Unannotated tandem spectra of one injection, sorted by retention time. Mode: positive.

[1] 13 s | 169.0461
strong (>30%): 110.009 118.035 128.020 146.030 152.071
medium (5-30%): 82.014 86.993 100.024 129.020 130.017 134.060 136.046 147.031 148.028 153.074 164.041
weak (<5%): 110.072 147.025

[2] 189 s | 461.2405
strong (>30%): 180.102
medium (5-30%): 150.059 157.061 181.106 305.186
weak (<5%): 70.066 83.086 86.097 104.053 120.081 126.092 133.032 138.092 139.051 140.069 168.077 207.113 306.190

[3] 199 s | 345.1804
strong (>30%): 202.085
medium (5-30%): 109.065 136.040 148.074 203.088 222.113 275.201 291.196 293.212 327.168
weak (<5%): 81.070 95.086 107.086 119.086 123.081 133.102 154.050 328.172

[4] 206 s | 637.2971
strong (>30%): 212.066 224.066 345.156 389.145
medium (5-30%): 180.103 329.124 337.151 343.141 345.177 388.137 470.238 512.215 514.231
weak (<5%): 86.097 91.888 202.085 344.146 468.224

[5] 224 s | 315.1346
strong (>30%): 212.201
medium (5-30%): 213.205 227.118 255.113 256.137 269.129 287.140
weak (<5%): 69.070 81.070 86.097 95.086 155.143 192.102 245.129 253.134 263.165 297.123 315.135

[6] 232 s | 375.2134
strong (>30%): 375.213
weak (<5%): 81.070 95.086 217.081 229.922 250.146 251.151 252.160 252.772 257.114 292.814 303.233 305.211 329.209 359.220

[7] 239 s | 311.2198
strong (>30%): 311.220
medium (5-30%): 67.055 81.070 95.086 107.086 121.102 123.081 133.102 275.201 293.211
weak (<5%): 99.081 105.070 119.086 147.118 161.132 244.745 258.024 271.154

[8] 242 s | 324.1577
strong (>30%): 324.158
medium (5-30%): 69.070 81.070 88.937 95.086 109.102 119.962 125.097 133.102 144.082 202.085 252.885 303.116 307.082

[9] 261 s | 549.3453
strong (>30%): 180.102
medium (5-30%): 134.097 181.106 257.165
weak (<5%): 64.978 124.076 126.092 132.081 135.100 150.092 245.165 258.169 305.186

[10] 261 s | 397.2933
strong (>30%): 397.293
medium (5-30%): 381.316
weak (<5%): 81.070 83.086 91.888 93.070 95.086 99.081 107.086 109.102 119.086 128.071 133.102 135.117 145.102 155.070 281.228 345.243

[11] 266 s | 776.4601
strong (>30%): 180.102
medium (5-30%): 181.106 303.171 359.197 360.201 484.282
weak (<5%): 69.921 90.022 91.887 126.092 200.881 296.084 299.177 305.187 336.038 353.289 485.286 672.905

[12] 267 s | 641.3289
strong (>30%): 224.066 337.150
medium (5-30%): 180.102 212.066 225.070 315.168 338.154 349.151
weak (<5%): 148.074 202.084 213.070 305.186 316.171 337.172

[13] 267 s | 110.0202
strong (>30%): 77.999 87.004
medium (5-30%): 88.004
weak (<5%): 67.055 68.050 72.937 74.998 77.001 78.999 82.014 86.007 87.047 90.948 94.029 96.009 97.010 100.024 105.004

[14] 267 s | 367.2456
strong (>30%): 367.246
medium (5-30%): 81.034 81.070 95.086 107.086 109.102 131.086 159.117 221.781 254.900 350.281
weak (<5%): 90.947 97.065 175.877 177.173 186.913 203.179

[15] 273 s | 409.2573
strong (>30%): 409.257
medium (5-30%): 69.045 95.086 105.070 135.117 161.132 335.220 355.263 356.268 373.274
weak (<5%): 69.070 69.072 81.108 88.887 119.086 131.118 135.081 305.017

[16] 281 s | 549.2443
strong (>30%): 435.249 436.252
medium (5-30%): 64.978 91.888 180.102 503.236 504.243
weak (<5%): 58.901 92.006 134.097 152.915 238.019 264.176 411.316 473.678

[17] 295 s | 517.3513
strong (>30%): 517.351
medium (5-30%): 91.888 95.086 104.107 141.067 184.074 275.291 431.247
weak (<5%): 55.055 67.054 113.133 119.973 133.177 209.086 222.874 322.139 356.770 454.256

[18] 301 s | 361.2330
strong (>30%): 90.977 158.964 361.233
medium (5-30%): 226.952
weak (<5%): 57.070 64.957 95.086 97.065 99.044 110.864 113.878 177.138 271.012

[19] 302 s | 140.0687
strong (>30%): 74.097 113.964 140.069
medium (5-30%): 56.943 72.938 90.948 112.967 116.972 117.946 131.975
weak (<5%): 55.946 70.942 96.972 97.969 99.935 109.029 111.969 114.089

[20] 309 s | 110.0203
strong (>30%): 77.999 87.004
medium (5-30%): 88.004
weak (<5%): 68.050 69.045 71.941 72.937 74.998 79.018 86.007 87.047 90.948 91.887 93.004 96.010 97.010 100.025 105.004

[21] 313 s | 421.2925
strong (>30%): 359.256 421.293
medium (5-30%): 80.948 90.977 216.923 349.321
weak (<5%): 60.032 81.070 83.086 95.086 181.053 221.036 226.952 290.020 297.723 343.094 351.261 410.423

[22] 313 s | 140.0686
strong (>30%): 74.097 113.964 140.069
medium (5-30%): 55.946 56.943 72.938 90.948 112.967 116.972 131.975
weak (<5%): 75.100 96.972 97.969 99.935 109.029 111.969 114.089 117.946

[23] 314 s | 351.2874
strong (>30%): 351.287
medium (5-30%): 80.948 81.070 158.964
weak (<5%): 66.923 67.055 69.070 90.977 95.086 121.101 131.880 133.087 306.195 332.266 337.327

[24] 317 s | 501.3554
strong (>30%): 121.029 501.355
medium (5-30%): 73.014 73.029 81.113 91.888 133.112 138.860 195.004 203.069 204.966 226.823 237.042 322.939 337.272 357.177 434.115 456.524

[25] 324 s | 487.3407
strong (>30%): 487.340
medium (5-30%): 90.977 91.888 135.081 177.165 178.168 196.878 199.008 205.123 211.781 291.804 337.272 358.747 442.273
weak (<5%): 61.020 69.981 83.024 126.027

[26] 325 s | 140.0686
strong (>30%): 74.097 113.964 140.069
medium (5-30%): 56.943 72.937 90.948 112.967 116.972 131.975
weak (<5%): 55.946 75.100 81.034 96.972 97.969 98.961 111.969 114.089 117.946

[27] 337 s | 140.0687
strong (>30%): 74.097 140.069
medium (5-30%): 72.937 113.964 116.972
weak (<5%): 55.946 56.943 75.100 90.948 96.972 97.969 98.962 99.935 111.969 112.967 114.089 117.946 131.975

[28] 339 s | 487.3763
strong (>30%): 487.376
medium (5-30%): 90.977 91.888 109.101 138.918 216.923 308.746
weak (<5%): 52.080 54.066 56.958 64.978 158.153 188.944 211.080

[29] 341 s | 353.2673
strong (>30%): 353.267
medium (5-30%): 59.061 69.070 80.948 81.070 90.977 91.887 114.067 121.102 151.112 165.128 182.120 230.141 266.166 292.340 311.257 312.259 335.259

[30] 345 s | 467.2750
strong (>30%): 90.977 421.270
medium (5-30%): 155.011 422.273
weak (<5%): 57.070 71.086 81.070 83.086 89.060 91.887 95.086 98.984 109.101 151.076 173.021 191.108 229.048 423.277

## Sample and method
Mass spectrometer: maXis II
Sample: run type: standard
Project: Foodomics - Workshop Dataset
